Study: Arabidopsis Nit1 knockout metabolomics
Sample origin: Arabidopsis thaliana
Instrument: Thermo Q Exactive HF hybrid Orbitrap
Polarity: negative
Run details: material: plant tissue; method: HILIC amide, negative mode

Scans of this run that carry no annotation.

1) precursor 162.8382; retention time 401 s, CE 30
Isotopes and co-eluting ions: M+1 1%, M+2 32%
-----
(61.987,53)
(162.838,999)
-----

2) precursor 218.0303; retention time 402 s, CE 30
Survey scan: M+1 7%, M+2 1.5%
-----
(72.992,999)
(100.003,517)
-----

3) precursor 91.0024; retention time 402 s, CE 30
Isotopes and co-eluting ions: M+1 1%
-----
(59.550,915)
(74.911,999)
(85.194,935)
-----

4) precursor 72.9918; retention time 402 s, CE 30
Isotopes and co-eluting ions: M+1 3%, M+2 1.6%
-----
(53.671,52)
(60.235,45)
(72.992,999)
-----

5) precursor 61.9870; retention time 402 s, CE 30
-----
(61.987,999)
-----

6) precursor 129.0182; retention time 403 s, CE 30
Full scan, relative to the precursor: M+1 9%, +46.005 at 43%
-----
(57.033,357)
(67.018,999)
(93.077,166)
-----

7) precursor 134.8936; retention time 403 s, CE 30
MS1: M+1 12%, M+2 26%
-----
(57.026,7)
(99.925,9)
(134.894,999)
-----

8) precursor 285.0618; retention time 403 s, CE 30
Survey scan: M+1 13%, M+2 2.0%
-----
(108.021,684)
(109.028,145)
(152.011,970)
(153.018,572)
(285.062,999)
-----

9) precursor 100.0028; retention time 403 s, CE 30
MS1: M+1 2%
-----
(72.992,999)
-----

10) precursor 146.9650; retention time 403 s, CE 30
-----
(61.987,999)
(76.460,56)
(85.029,54)
(110.730,50)
(123.079,47)
(125.630,48)
-----

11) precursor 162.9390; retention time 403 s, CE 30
-----
(61.987,999)
-----

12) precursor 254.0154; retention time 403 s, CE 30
-----
(51.082,85)
(52.900,109)
(61.987,999)
(66.013,91)
(90.125,95)
(91.124,92)
(125.083,109)
(203.801,98)
(216.099,442)
-----

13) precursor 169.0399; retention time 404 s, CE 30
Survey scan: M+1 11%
-----
(169.005,12)
(169.013,6)
(169.040,999)
(169.067,6)
(169.084,8)
-----

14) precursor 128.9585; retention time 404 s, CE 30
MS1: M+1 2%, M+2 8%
-----
(60.812,945)
(72.862,949)
(80.095,999)
-----

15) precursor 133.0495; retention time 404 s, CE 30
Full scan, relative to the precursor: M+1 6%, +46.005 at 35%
-----
(71.013,999)
(87.008,177)
(120.109,148)
(133.050,716)
-----

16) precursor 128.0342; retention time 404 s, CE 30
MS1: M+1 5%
-----
(82.028,16)
(128.034,999)
-----

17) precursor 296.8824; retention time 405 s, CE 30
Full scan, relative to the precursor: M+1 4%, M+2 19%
-----
(128.958,999)
-----

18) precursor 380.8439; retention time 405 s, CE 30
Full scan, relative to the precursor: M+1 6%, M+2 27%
-----
(128.958,999)
-----

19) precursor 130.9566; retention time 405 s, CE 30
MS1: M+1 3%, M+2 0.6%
-----
(68.140,816)
(80.769,862)
(81.948,999)
(97.483,967)
-----

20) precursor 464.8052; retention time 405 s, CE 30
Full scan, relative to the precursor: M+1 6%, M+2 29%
-----
(128.958,999)
(212.766,106)
-----

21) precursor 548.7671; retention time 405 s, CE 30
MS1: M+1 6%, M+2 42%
-----
(128.958,999)
(212.921,65)
(296.884,86)
-----

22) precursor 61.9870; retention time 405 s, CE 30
-----
(61.987,999)
-----

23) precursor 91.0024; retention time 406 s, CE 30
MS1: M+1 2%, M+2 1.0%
-----
(52.483,982)
(84.658,999)
(87.121,850)
-----

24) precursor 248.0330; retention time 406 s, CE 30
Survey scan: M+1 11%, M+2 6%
-----
(72.008,52)
(147.044,228)
(164.071,999)
-----

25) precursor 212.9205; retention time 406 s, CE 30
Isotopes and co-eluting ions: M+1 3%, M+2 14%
-----
(64.969,90)
(128.959,999)
-----

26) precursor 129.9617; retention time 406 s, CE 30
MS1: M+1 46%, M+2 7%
-----
(54.996,892)
(69.155,820)
(84.051,866)
(119.679,918)
(120.708,843)
(125.596,999)
-----

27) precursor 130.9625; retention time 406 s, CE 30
-----
(83.334,774)
(108.012,867)
(116.800,999)
-----

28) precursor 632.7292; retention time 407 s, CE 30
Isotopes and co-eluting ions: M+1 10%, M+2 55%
-----
(128.958,999)
(212.921,76)
(214.040,49)
(296.883,129)
-----

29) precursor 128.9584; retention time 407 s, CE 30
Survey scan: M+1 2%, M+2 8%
-----
(56.841,999)
(111.069,996)
(127.340,943)
-----

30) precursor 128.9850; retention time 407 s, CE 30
-----
(83.994,999)
(112.637,789)
-----

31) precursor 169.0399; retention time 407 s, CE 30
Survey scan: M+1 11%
-----
(58.660,22)
(62.678,21)
(68.432,23)
(80.309,24)
(91.409,21)
(155.819,23)
(169.040,999)
-----

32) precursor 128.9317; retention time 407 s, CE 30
-----
(60.590,794)
(63.450,907)
(126.568,999)
-----

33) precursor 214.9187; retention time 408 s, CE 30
-----
(81.591,116)
(120.684,109)
(128.958,999)
(130.956,711)
-----

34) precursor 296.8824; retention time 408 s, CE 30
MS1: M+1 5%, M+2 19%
-----
(128.958,999)
-----

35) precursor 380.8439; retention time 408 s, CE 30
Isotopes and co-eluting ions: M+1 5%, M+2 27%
-----
(128.958,999)
-----

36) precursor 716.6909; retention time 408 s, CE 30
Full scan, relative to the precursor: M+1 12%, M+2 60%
-----
(128.958,999)
(212.921,92)
(296.882,223)
(380.842,41)
-----

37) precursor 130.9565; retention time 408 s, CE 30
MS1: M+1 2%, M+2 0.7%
-----
(82.056,914)
(88.717,992)
(101.490,999)
-----

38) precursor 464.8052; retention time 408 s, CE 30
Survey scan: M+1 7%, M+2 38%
-----
(128.958,999)
-----

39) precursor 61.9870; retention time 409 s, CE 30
-----
(61.987,999)
-----

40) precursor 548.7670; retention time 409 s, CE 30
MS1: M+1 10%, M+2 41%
-----
(128.958,999)
(212.920,67)
(296.882,92)
-----
